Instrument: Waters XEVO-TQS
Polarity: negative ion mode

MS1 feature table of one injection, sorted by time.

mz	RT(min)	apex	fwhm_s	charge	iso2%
132.518	2.96	2.7e6	21	-	-
298.842	2.96	2.3e6	29	-	-
235.336	2.96	2.3e6	32	-	-
136.680	2.96	2.2e6	13	-	-
299.290	2.96	2.1e6	18	-	-
136.872	2.96	2.1e6	48	-	-
217.987	2.96	2.0e6	42	-	-
200.509	2.96	1.9e6	18	-	-
136.744	2.96	1.9e6	24	-	-
231.751	2.96	1.8e6	26	-	-
136.552	2.96	1.8e6	47	-	-
135.207	2.96	1.6e6	13	-	-
218.243	2.96	1.6e6	37	-	-
374.893	2.96	1.6e6	13	-	-
231.879	2.96	1.4e6	26	-	-
132.390	2.96	1.3e6	18	-	-
134.311	2.96	1.2e6	26	-	-
233.864	2.96	1.2e6	21	-	-
380.783	2.96	1.2e6	18	-	-
234.312	2.96	1.1e6	13	-	-
380.655	2.96	1.1e6	13	-	-
179.126	2.96	1.0e6	45	-	-
200.958	3.01	4.1e6	29	-	-
232.391	3.01	3.9e6	13	-	-
237.129	3.01	3.9e6	18	-	-
237.001	3.01	3.6e6	29	-	-
201.022	3.01	3.5e6	32	-	-
236.681	3.01	3.5e6	18	-	-
236.937	3.01	3.5e6	18	-	-
200.829	3.01	3.4e6	37	-	-
236.873	3.01	3.4e6	32	-	-
61.579	3.01	3.1e6	58	-	-
236.553	3.01	3.0e6	24	-	-
201.278	3.01	3.0e6	61	-	-
298.650	3.01	3.0e6	16	-	-
132.582	3.01	2.9e6	26	-	-
218.115	3.01	2.6e6	37	-	-
200.573	3.01	2.5e6	16	-	-
283.350	3.01	2.4e6	13	-	-
298.458	3.01	2.4e6	13	-	-
237.193	3.01	2.3e6	13	-	-
282.966	3.01	2.2e6	24	-	-
224.133	3.01	2.2e6	42	-	-
218.051	3.01	2.2e6	21	-	-
201.342	3.01	2.1e6	42	-	-
314.847	3.01	1.9e6	40	-	-
282.774	3.01	1.8e6	21	-	-
132.454	3.01	1.6e6	45	-	-
175.029	3.01	1.6e6	34	-	-
236.425	3.01	1.5e6	29	-	-
255.438	3.01	1.5e6	40	-	-
237.257	3.01	1.4e6	42	-	-
206.207	3.01	1.4e6	29	-	-
168.819	3.01	1.4e6	37	-	-
237.321	3.01	1.3e6	21	-	-
136.616	3.01	1.3e6	18	-	-
202.814	3.01	1.3e6	16	-	-
232.071	3.01	1.1e6	64	-	-
298.522	3.05	3.9e6	18	-	-
304.604	3.05	3.7e6	26	-	-
200.637	3.05	3.2e6	32	-	-
298.586	3.05	2.6e6	18	-	-
223.237	3.05	2.5e6	21	-	-
146.731	3.05	2.5e6	18	-	-
147.115	3.05	2.4e6	16	-	-
299.034	3.05	1.6e6	26	-	-
168.947	3.05	1.5e6	16	-	-
255.374	3.05	1.4e6	45	-	-
147.179	3.05	1.4e6	47	-	-
298.394	3.05	1.4e6	16	-	-
234.376	3.05	1.2e6	37	-	-
142.058	3.05	1.1e6	21	-	-
146.539	3.05	1.1e6	24	-	-
142.122	3.05	1.1e6	24	-	-
254.798	3.09	1.9e6	53	-	-
283.094	3.14	2.1e6	16	-	-
168.883	3.14	8.1e5	16	-	-
120.930	3.18	4.1e6	18	-	-
120.866	3.18	3.6e6	24	-	-
120.994	3.18	3.3e6	26	-	-
165.426	3.18	2.8e6	8	-	-
166.066	3.18	1.1e6	13	-	-
120.802	3.22	3.5e6	18	-	-
121.122	3.22	3.3e6	13	-	-
165.362	3.22	3.3e6	13	-	-
121.314	3.22	2.2e6	11	-	-
146.475	3.22	9.1e5	16	-	-
165.746	3.27	1.5e6	18	-	-
154.926	3.27	8.8e5	21	-	-
116.384	3.27	8.3e5	11	-	-
169.203	3.31	1.4e6	42	-	-
135.719	3.31	1.2e6	24	-	-
179.190	3.31	7.3e5	26	-	-
201.854	3.36	1.7e6	42	-	-
172.724	3.36	1.5e6	32	-	-
207.936	3.36	1.1e6	18	-	-
146.859	3.40	1.5e6	18	-	-
173.300	3.40	1.3e6	21	-	-
126.948	3.40	6.9e5	26	-	-
255.054	3.44	2.1e6	26	-	-
172.852	3.44	1.8e6	29	-	-
178.806	3.44	1.1e6	29	-	-
172.980	3.49	3.4e6	21	-	-
155.118	3.49	2.2e6	24	-	-
172.404	3.49	1.6e6	18	-	-
172.468	3.49	1.0e6	26	-	-
159.024	3.49	9.0e5	37	-	-
158.960	3.49	9.0e5	24	-	-
168.627	3.49	8.8e5	24	-	-
61.451	3.49	8.5e5	34	-	-
175.093	3.49	8.1e5	13	-	-
95.128	3.53	2.8e6	18	-	-
196.924	3.53	1.7e6	53	-	-
172.660	3.53	1.6e6	16	-	-
94.552	3.53	1.3e6	32	-	-
95.064	3.58	1.4e6	26	-	-
59.402	3.58	7.4e5	21	-	-
154.734	3.62	1.8e6	13	-	-
172.532	3.62	1.8e6	21	-	-
173.236	3.62	1.8e6	32	-	-
135.911	3.62	8.2e5	18	-	-
172.916	3.66	2.6e6	34	-	-
173.172	3.66	1.8e6	11	-	-
155.182	3.66	7.3e5	29	-	-
346.214	3.75	1.9e6	16	-	-
194.427	3.75	1.7e6	45	-	-
204.159	3.75	1.3e6	21	-	-
202.942	3.75	1.1e6	47	-	-
292.889	3.75	9.7e5	18	-	-
194.619	3.80	2.2e6	18	-	-
195.068	3.80	2.1e6	18	-	-
201.214	3.80	1.7e6	13	-	-
345.574	3.80	1.4e6	11	-	-
165.362	3.80	1.4e6	50	-	-
178.998	3.80	1.3e6	37	-	-
203.006	3.80	9.2e5	50	-	-
174.901	3.84	4.2e6	21	-	-
174.965	3.84	3.9e6	13	-	-
174.837	3.84	3.6e6	21	-	-
194.940	3.84	3.5e6	16	-	-
314.782	3.84	2.8e6	13	-	-
195.132	3.84	2.5e6	50	-	-
254.926	3.84	2.3e6	16	-	-
194.684	3.84	2.3e6	13	-	-
194.491	3.84	2.2e6	26	-	-
238.409	3.84	2.1e6	50	-	-
237.257	3.84	1.8e6	29	-	-
158.639	3.84	1.7e6	24	-	-
194.748	3.84	1.7e6	34	-	-
242.314	3.84	1.6e6	29	-	-
236.489	3.84	1.4e6	37	-	-
118.945	3.84	1.2e6	29	-	-
158.703	3.84	1.2e6	18	-	-
224.773	3.84	1.1e6	21	-	-
266.833	3.84	1.0e6	26	-	-
238.601	3.88	4.2e6	16	-	-
238.473	3.88	4.0e6	21	-	-
238.857	3.88	3.9e6	24	-	-
238.985	3.88	3.8e6	21	-	-
240.394	3.88	3.5e6	21	-	-
238.665	3.88	3.4e6	26	-	-
238.793	3.88	2.9e6	16	-	-
234.760	3.88	2.9e6	24	-	-
237.833	3.88	2.9e6	37	-	-
236.873	3.88	2.7e6	47	-	-
239.049	3.88	2.4e6	40	-	-
242.890	3.88	2.4e6	42	-	-
234.376	3.88	2.4e6	8	-	-
194.876	3.88	2.3e6	37	-	-
240.010	3.88	2.3e6	21	-	-
239.561	3.88	2.1e6	21	-	-
158.832	3.88	1.8e6	42	-	-
160.944	3.88	1.7e6	21	-	-
160.880	3.88	1.6e6	34	-	-
156.719	3.88	1.5e6	32	-	-
162.609	3.88	1.5e6	13	-	-
160.624	3.88	1.5e6	42	-	-
240.522	3.93	3.5e6	24	-	-
235.016	3.93	3.0e6	29	-	-
238.729	3.93	2.8e6	26	-	-
238.345	3.93	2.6e6	13	-	-
239.113	3.93	2.6e6	26	-	-
237.897	3.93	2.5e6	21	-	-
234.888	3.93	2.5e6	26	-	-
238.537	3.93	2.4e6	29	-	-
242.954	3.93	2.3e6	13	-	-
237.385	3.93	2.3e6	16	-	-
238.153	3.93	2.2e6	18	-	-
239.625	3.93	2.1e6	18	-	-
239.818	3.93	1.5e6	26	-	-
239.433	3.93	1.5e6	18	-	-
240.202	3.93	1.4e6	18	-	-
163.121	3.93	1.3e6	32	-	-
234.440	3.93	1.3e6	34	-	-
239.241	3.93	1.3e6	21	-	-
159.792	3.93	1.3e6	32	-	-
156.463	3.93	1.2e6	24	-	-
203.070	3.93	1.2e6	29	-	-
282.838	3.93	1.0e6	40	-	-
238.921	3.97	3.1e6	16	-	-
240.458	3.97	2.7e6	26	-	-
238.089	3.97	2.7e6	29	-	-
240.330	3.97	2.6e6	16	-	-
241.226	3.97	2.5e6	29	-	-
195.196	3.97	2.2e6	32	-	-
239.882	3.97	2.2e6	24	-	-
243.082	3.97	2.0e6	21	-	-
239.177	3.97	2.0e6	29	-	-
242.762	3.97	2.0e6	21	-	-
242.570	3.97	1.9e6	18	-	-
237.577	3.97	1.7e6	42	-	-
243.018	3.97	1.7e6	37	-	-
242.506	3.97	1.6e6	26	-	-
243.147	3.97	1.5e6	18	-	-
241.354	3.97	1.4e6	21	-	-
162.865	3.97	1.3e6	18	-	-
255.118	3.97	1.2e6	111	-	-
157.103	3.97	1.2e6	50	-	-
162.801	3.97	8.7e5	26	-	-
240.970	4.02	3.6e6	29	-	-
234.632	4.02	2.7e6	26	-	-
237.961	4.02	2.7e6	21	-	-
239.689	4.02	2.6e6	18	-	-
236.809	4.02	2.6e6	26	-	-
242.698	4.02	2.3e6	24	-	-
237.641	4.02	2.3e6	26	-	-
242.826	4.02	1.9e6	24	-	-
162.737	4.02	1.8e6	34	-	-
238.281	4.02	1.8e6	24	-	-
234.568	4.02	1.8e6	34	-	-
239.754	4.02	1.8e6	29	-	-
162.673	4.02	1.8e6	16	-	-
240.074	4.02	1.8e6	32	-	-
239.497	4.02	1.6e6	18	-	-
203.838	4.02	1.6e6	16	-	-
162.929	4.02	1.5e6	32	-	-
239.946	4.02	1.5e6	37	-	-
237.065	4.02	1.4e6	37	-	-
237.193	4.02	1.4e6	66	-	-
159.088	4.02	1.3e6	29	-	-
240.138	4.02	1.3e6	26	-	-
346.406	4.02	1.1e6	34	-	-
238.217	4.02	8.4e5	50	-	-
234.952	4.06	3.7e6	21	-	-
235.208	4.06	2.4e6	16	-	-
200.637	4.06	2.2e6	18	-	-
235.080	4.06	2.2e6	37	-	-
235.144	4.06	1.8e6	24	-	-
236.425	4.06	1.5e6	21	-	-
156.911	4.06	1.5e6	13	-	-
159.856	4.06	1.4e6	26	-	-
125.796	4.06	1.1e6	29	-	-
255.310	4.06	8.1e5	47	-	-
159.920	4.06	7.9e5	21	-	-
240.906	4.10	3.5e6	37	-	-
237.705	4.10	3.2e6	29	-	-
237.769	4.10	2.9e6	32	-	-
241.098	4.10	2.4e6	37	-	-
238.025	4.10	2.4e6	32	-	-
237.513	4.10	2.1e6	42	-	-
242.634	4.10	1.9e6	37	-	-
237.449	4.10	1.9e6	37	-	-
236.361	4.10	1.4e6	53	-	-
163.057	4.10	1.1e6	18	-	-
156.591	4.10	1.0e6	21	-	-
241.162	4.15	3.1e6	34	-	-
234.824	4.15	2.1e6	32	-	-
159.024	4.15	1.9e6	34	-	-
234.696	4.15	1.6e6	34	-	-
119.073	4.15	1.4e6	61	-	-
397.618	4.15	9.8e5	29	-	-
265.169	4.15	7.8e5	21	-	-
236.937	4.19	2.4e6	34	-	-
236.553	4.19	2.3e6	13	-	-
217.347	4.19	2.2e6	13	-	-
172.532	4.19	1.7e6	34	-	-
194.363	4.19	7.1e5	21	-	-
119.201	4.23	1.6e6	18	-	-
240.266	4.23	1.5e6	37	-	-
214.658	4.23	8.8e5	16	-	-
59.914	4.23	6.2e5	18	-	-
237.001	4.28	3.0e6	18	-	-
172.404	4.28	2.0e6	26	-	-
283.414	4.28	1.1e6	24	-	-
243.211	4.28	8.8e5	24	-	-
172.660	4.32	3.2e6	50	-	-
236.745	4.32	2.3e6	50	-	-
95.320	4.32	2.0e6	13	-	-
118.945	4.32	1.5e6	21	-	-
164.465	4.32	9.5e5	16	-	-
203.134	4.32	7.4e5	26	-	-
195.004	4.37	2.0e6	63	-	-
160.112	4.37	1.6e6	18	-	-
196.988	4.37	1.5e6	29	-	-
156.975	4.37	1.4e6	37	-	-
201.342	4.37	1.4e6	37	-	-
175.221	4.37	1.3e6	24	-	-
123.811	4.37	1.3e6	58	-	-
239.241	4.37	1.1e6	37	-	-
314.526	4.37	1.1e6	24	-	-
154.414	4.37	9.7e5	34	-	-
239.433	4.37	8.0e5	24	-	-
196.604	4.37	7.9e5	37	-	-
59.979	4.37	7.7e5	16	-	-
223.172	4.41	7.2e5	16	-	-
172.980	4.45	3.5e6	53	-	-
174.517	4.45	1.2e6	26	-	-
167.282	4.45	1.2e6	24	-	-
175.157	4.45	9.3e5	45	-	-
123.875	4.45	7.7e5	18	-	-
96.729	4.45	6.6e5	18	-	-
158.768	4.50	1.7e6	29	-	-
254.990	4.50	1.4e6	32	-	-
293.401	4.50	1.2e6	18	-	-
203.326	4.50	1.1e6	13	-	-
94.488	4.54	2.4e6	26	-	-
197.180	4.54	1.4e6	53	-	-
194.427	4.54	1.2e6	11	-	-
232.903	4.54	1.1e6	40	-	-
162.609	4.54	9.8e5	21	-	-
114.400	4.54	9.0e5	29	-	-
172.852	4.59	4.0e6	71	-	-
173.300	4.59	2.8e6	45	-	-
205.439	4.59	8.5e5	34	-	-
154.990	4.63	2.7e6	18	-	-
95.192	4.63	2.5e6	18	-	-
95.256	4.63	1.9e6	18	-	-
196.732	4.63	1.4e6	50	-	-
220.804	4.63	1.4e6	26	-	-
282.774	4.63	1.4e6	18	-	-
140.649	4.63	1.1e6	16	-	-
255.246	4.63	9.7e5	40	-	-
202.686	4.63	8.4e5	21	-	-
196.540	4.63	8.1e5	42	-	-
215.042	4.63	5.6e5	24	-	-
95.128	4.67	3.3e6	29	-	-
345.510	4.67	1.1e6	18	-	-
164.658	4.67	1.1e6	47	-	-
232.711	4.67	9.7e5	34	-	-
179.190	4.67	7.0e5	21	-	-
163.057	4.72	2.0e6	16	-	-
166.898	4.72	2.0e6	26	-	-
166.962	4.72	1.7e6	32	-	-
119.009	4.72	1.7e6	26	-	-
154.478	4.72	1.6e6	18	-	-
169.267	4.72	1.1e6	18	-	-
239.882	4.72	1.1e6	21	-	-
118.689	4.72	9.4e5	32	-	-
292.569	4.72	8.8e5	26	-	-
233.096	4.72	6.2e5	16	-	-
173.044	4.76	4.1e6	18	-	-
173.172	4.76	3.6e6	50	-	-
173.108	4.76	3.5e6	58	-	-
155.054	4.76	2.1e6	24	-	-
197.052	4.76	1.8e6	26	-	-
155.246	4.76	1.7e6	21	-	-
197.116	4.76	1.5e6	24	-	-
254.926	4.76	1.5e6	24	-	-
239.946	4.76	1.4e6	21	-	-
118.881	4.76	1.4e6	63	-	-
254.798	4.76	1.1e6	16	-	-
135.719	4.76	8.3e5	18	-	-
178.934	4.76	6.6e5	24	-	-
175.029	4.81	2.2e6	16	-	-
165.170	4.81	1.4e6	26	-	-
166.834	4.81	1.3e6	24	-	-
233.031	4.81	1.1e6	29	-	-
174.581	4.81	9.8e5	26	-	-
173.236	4.85	2.9e6	24	-	-
116.897	4.85	2.3e6	37	-	-
166.706	4.85	1.7e6	74	-	-
283.350	4.85	1.5e6	13	-	-
236.937	4.85	1.4e6	18	-	-
61.451	4.85	1.1e6	53	-	-
95.320	4.85	1.0e6	37	-	-
242.762	4.85	7.8e5	11	-	-
60.235	4.85	6.1e5	24	-	-
172.596	4.89	4.0e6	21	-	-
114.848	4.89	3.0e6	16	-	-
140.969	4.89	1.6e6	13	-	-
166.642	4.89	1.5e6	21	-	-
232.647	4.89	1.5e6	37	-	-
154.542	4.89	1.4e6	16	-	-
196.796	4.89	1.2e6	42	-	-
274.580	4.89	5.7e5	21	-	-
95.064	4.94	2.8e6	34	-	-
94.616	4.94	2.5e6	58	-	-
172.532	4.94	2.2e6	21	-	-
95.256	4.94	2.2e6	34	-	-
293.209	4.94	1.6e6	13	-	-
220.932	4.94	1.1e6	13	-	-
255.438	4.94	9.2e5	16	-	-
160.816	4.94	6.7e5	21	-	-
240.906	4.98	2.2e6	18	-	-
116.512	4.98	1.8e6	21	-	-
156.911	4.98	1.2e6	47	-	-
156.847	4.98	1.2e6	24	-	-
233.096	4.98	1.1e6	11	-	-
155.310	4.98	9.3e5	11	-	-
201.918	4.98	8.8e5	13	-	-
